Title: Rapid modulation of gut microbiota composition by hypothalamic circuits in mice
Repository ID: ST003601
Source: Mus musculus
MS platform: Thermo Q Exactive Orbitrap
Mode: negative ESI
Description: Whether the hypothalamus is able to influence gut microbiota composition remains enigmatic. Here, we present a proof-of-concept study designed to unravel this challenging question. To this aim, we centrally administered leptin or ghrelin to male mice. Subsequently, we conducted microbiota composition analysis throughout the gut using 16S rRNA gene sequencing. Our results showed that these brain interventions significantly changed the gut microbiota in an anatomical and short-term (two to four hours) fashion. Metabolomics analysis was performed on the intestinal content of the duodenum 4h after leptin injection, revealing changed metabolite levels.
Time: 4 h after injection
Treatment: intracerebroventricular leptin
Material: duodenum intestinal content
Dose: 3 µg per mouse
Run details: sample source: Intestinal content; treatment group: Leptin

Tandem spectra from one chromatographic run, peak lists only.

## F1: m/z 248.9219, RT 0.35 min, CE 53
mz,intensity
54.9958,247
61.9885,304
75.0600,260
91.9938,288
99.9272,999

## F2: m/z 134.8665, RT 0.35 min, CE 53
mz,intensity
52.0020,74
65.0145,256
66.0099,102
76.1002,85
80.8701,90
92.0263,469
99.9269,624
134.8669,999

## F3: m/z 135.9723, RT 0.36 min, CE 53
mz,intensity
53.6489,61
55.1261,72
57.3147,76
61.9883,999
91.9912,84
131.5286,76
135.9728,236

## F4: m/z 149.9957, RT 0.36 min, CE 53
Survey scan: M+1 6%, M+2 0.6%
mz,intensity
65.9986,614
91.9900,999
110.9875,730
116.0658,641
118.0569,702

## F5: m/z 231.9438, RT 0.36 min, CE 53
mz,intensity
61.9884,999
91.9913,210
99.9269,183
101.7414,100

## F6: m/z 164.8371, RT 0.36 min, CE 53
mz,intensity
61.9884,999
94.3983,703
103.7061,677
147.0321,738

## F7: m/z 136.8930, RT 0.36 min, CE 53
mz,intensity
65.9986,596
99.9269,728
112.0468,379
119.9916,462
136.8936,999

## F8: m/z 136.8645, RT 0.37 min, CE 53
mz,intensity
65.9986,589
99.9267,501
136.8641,999

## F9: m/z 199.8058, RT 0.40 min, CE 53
mz,intensity
54.9977,779
61.9884,839
101.0195,706
107.0531,756
164.8380,999

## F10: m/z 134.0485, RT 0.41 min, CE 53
mz,intensity
66.0960,399
91.9902,602
134.0488,999

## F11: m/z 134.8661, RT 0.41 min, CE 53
mz,intensity
65.0147,246
80.0416,77
91.9921,102
92.0267,328
99.9268,548
102.0681,80
134.8667,999

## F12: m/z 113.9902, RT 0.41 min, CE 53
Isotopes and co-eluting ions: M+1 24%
mz,intensity
61.9365,358
68.9959,770
69.9992,999
91.9901,410

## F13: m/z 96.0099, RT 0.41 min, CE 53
mz,intensity
50.0034,999
51.2386,255
53.4671,221
67.2741,262
68.0143,927
74.7592,252
91.9920,806

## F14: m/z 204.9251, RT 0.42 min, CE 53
mz,intensity
61.9884,999
74.7631,132
86.6966,205
91.9926,359
120.2885,158
147.7029,193
193.6904,167

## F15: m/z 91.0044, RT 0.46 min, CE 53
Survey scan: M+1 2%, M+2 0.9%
mz,intensity
55.5864,802
62.3396,999
71.2829,786
75.1566,990
77.6396,916
78.9262,883
79.2734,854
80.3692,853

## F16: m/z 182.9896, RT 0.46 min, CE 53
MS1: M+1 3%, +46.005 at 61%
mz,intensity
68.9958,999
112.9871,243

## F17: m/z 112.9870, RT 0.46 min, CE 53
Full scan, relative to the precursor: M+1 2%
mz,intensity
68.9958,999
112.9874,40

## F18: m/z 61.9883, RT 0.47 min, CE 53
mz,intensity
61.9883,999

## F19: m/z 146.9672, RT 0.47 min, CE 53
mz,intensity
61.9883,999

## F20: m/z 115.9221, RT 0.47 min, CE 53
mz,intensity
53.2254,752
63.0981,921
65.3750,830
69.2402,986
73.2089,999

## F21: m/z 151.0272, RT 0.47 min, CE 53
mz,intensity
68.9169,352
69.4023,338
75.8617,340
91.9912,999
99.6061,422
102.6690,384
151.0277,569

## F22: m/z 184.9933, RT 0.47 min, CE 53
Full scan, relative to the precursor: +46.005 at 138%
mz,intensity
66.9610,193
68.9958,999
91.9902,307
114.9909,309
149.8400,181
162.1688,243

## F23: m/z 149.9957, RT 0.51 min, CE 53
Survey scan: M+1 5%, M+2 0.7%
mz,intensity
50.2948,152
73.2638,155
91.8076,185
103.6656,229
106.0059,579
126.5045,191
149.9956,999

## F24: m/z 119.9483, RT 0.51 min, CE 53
mz,intensity
61.9884,999

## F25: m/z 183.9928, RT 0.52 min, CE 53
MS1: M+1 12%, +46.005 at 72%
mz,intensity
59.9093,31
68.9958,999
69.9992,454
112.9869,150
113.9903,184
149.0879,37

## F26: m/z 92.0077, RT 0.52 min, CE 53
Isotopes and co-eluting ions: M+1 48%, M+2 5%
mz,intensity
57.0558,921
57.9346,993
64.8358,948
72.6115,999

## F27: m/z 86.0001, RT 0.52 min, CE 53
mz,intensity
53.6075,47
54.2604,54
62.4386,59
68.3788,63
74.2733,68
86.0002,999

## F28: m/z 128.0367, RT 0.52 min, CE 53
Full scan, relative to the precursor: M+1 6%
mz,intensity
77.5082,103
85.8901,119
86.5666,111
96.3747,125
128.0370,999

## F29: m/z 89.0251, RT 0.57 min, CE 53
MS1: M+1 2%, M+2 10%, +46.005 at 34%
mz,intensity
53.3696,79
57.3365,81
64.8238,118
70.1976,94
74.5359,91
89.0252,999

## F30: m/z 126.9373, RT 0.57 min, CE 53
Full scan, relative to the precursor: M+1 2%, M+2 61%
mz,intensity
51.3858,78
63.2597,101
82.9466,999
90.6300,91
106.6465,103
117.2812,99

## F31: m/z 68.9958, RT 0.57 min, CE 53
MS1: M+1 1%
mz,intensity
52.5835,881
55.0062,999
55.5841,758
66.7317,858

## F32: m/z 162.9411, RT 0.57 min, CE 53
mz,intensity
61.9883,999
121.1648,40
144.9108,33

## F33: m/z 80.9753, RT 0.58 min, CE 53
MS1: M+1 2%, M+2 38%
mz,intensity
50.4423,999

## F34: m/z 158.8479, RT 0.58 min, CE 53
mz,intensity
57.1910,757
63.1004,781
71.2020,764
77.6069,807
86.5229,827
91.9913,999
96.2842,818
126.5363,904
138.9974,884
154.4613,883

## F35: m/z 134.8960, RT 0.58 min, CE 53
mz,intensity
65.0147,499
92.0263,559
99.9270,783
134.8961,999

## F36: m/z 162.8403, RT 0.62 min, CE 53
mz,intensity
61.9883,999
91.9915,43
125.1359,36
147.0981,36
162.8411,139

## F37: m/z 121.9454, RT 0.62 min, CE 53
mz,intensity
53.8166,26
56.1901,29
56.6191,31
57.4168,29
61.9883,999
91.9901,37
92.5973,38
98.4249,35

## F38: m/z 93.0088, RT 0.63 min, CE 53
mz,intensity
64.0068,201
65.0144,999
93.0103,860

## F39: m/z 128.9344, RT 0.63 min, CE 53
mz,intensity
81.3789,166
82.3723,177
84.9438,999
91.9933,223
106.3991,167

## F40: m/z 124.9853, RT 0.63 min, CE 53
mz,intensity
61.9883,999
66.0658,38
85.9008,43
96.9611,115
116.9929,41

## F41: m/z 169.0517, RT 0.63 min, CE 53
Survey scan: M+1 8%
mz,intensity
50.3978,603
52.0633,568
65.5975,599
69.9554,537
80.2681,705
83.0144,999

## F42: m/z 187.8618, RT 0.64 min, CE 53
mz,intensity
61.9883,999
91.9927,129
141.8698,385
159.8801,300

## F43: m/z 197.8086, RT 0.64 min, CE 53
mz,intensity
61.9884,489
70.0166,173
91.9906,313
125.9114,194
151.1033,221
160.8438,374
162.8401,999
192.0391,191
197.8079,269

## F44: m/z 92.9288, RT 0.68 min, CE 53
mz,intensity
65.0146,999
65.9985,448
92.9289,498

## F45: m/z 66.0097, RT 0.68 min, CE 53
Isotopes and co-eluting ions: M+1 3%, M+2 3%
mz,intensity
51.3178,13
59.8326,17
66.0098,999

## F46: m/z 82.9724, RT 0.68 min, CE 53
mz,intensity
57.9317,942
58.0465,922
73.8756,999

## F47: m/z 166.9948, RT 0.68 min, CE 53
mz,intensity
54.0481,141
68.9959,942
69.1035,185
89.1130,193
91.9925,999
161.0065,192

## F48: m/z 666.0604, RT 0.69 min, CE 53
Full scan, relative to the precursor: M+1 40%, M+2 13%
mz,intensity
91.9899,659
95.0153,460
99.9273,555
106.9243,592
162.2052,471
179.0132,520
409.4327,475
463.8050,580
625.5621,519
666.0641,999

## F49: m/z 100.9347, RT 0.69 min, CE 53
mz,intensity
52.8074,913
54.3246,811
59.4322,798
67.4693,871
70.3303,999
74.1492,795

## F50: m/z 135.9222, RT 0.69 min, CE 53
mz,intensity
61.9884,999
65.9985,130
91.9937,150

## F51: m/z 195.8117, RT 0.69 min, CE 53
mz,intensity
77.8758,162
105.8673,170
160.8432,999
195.8116,210

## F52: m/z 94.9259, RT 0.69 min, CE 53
mz,intensity
60.9817,443
80.6694,389
94.9260,999

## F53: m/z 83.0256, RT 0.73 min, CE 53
mz,intensity
54.5219,83
59.4512,86
60.6510,90
62.4044,78
64.9269,84
76.0909,85
83.0257,999

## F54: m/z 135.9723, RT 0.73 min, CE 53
mz,intensity
61.9884,994
91.9931,777
100.9269,539
135.9724,999

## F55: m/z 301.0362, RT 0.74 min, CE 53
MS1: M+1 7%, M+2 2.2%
mz,intensity
76.9706,202
78.9662,715
91.9908,999
96.9775,559
130.9824,295
134.9937,454
150.9878,246
209.0098,488
229.0159,417
301.0371,416

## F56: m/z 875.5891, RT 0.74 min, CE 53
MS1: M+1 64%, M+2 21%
mz,intensity
79.9579,999
80.9657,229
91.9890,43
875.5917,119

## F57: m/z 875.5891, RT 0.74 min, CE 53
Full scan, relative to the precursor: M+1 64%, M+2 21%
mz,intensity
79.9578,999
80.9656,246
91.9906,31

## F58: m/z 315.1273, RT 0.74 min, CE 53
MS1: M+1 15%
mz,intensity
79.9578,653
80.9657,44
95.9532,999
96.9612,374
146.8346,23
148.0542,94
205.1251,83
220.1481,50
244.9875,33
315.1281,137

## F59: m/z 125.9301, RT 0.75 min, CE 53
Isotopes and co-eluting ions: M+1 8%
mz,intensity
65.9987,558
91.9914,999
106.0664,551
125.9305,691

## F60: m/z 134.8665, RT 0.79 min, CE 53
mz,intensity
65.0146,238
66.0096,94
71.0379,81
91.9890,124
92.0264,254
99.9269,424
120.0578,88
134.8669,999
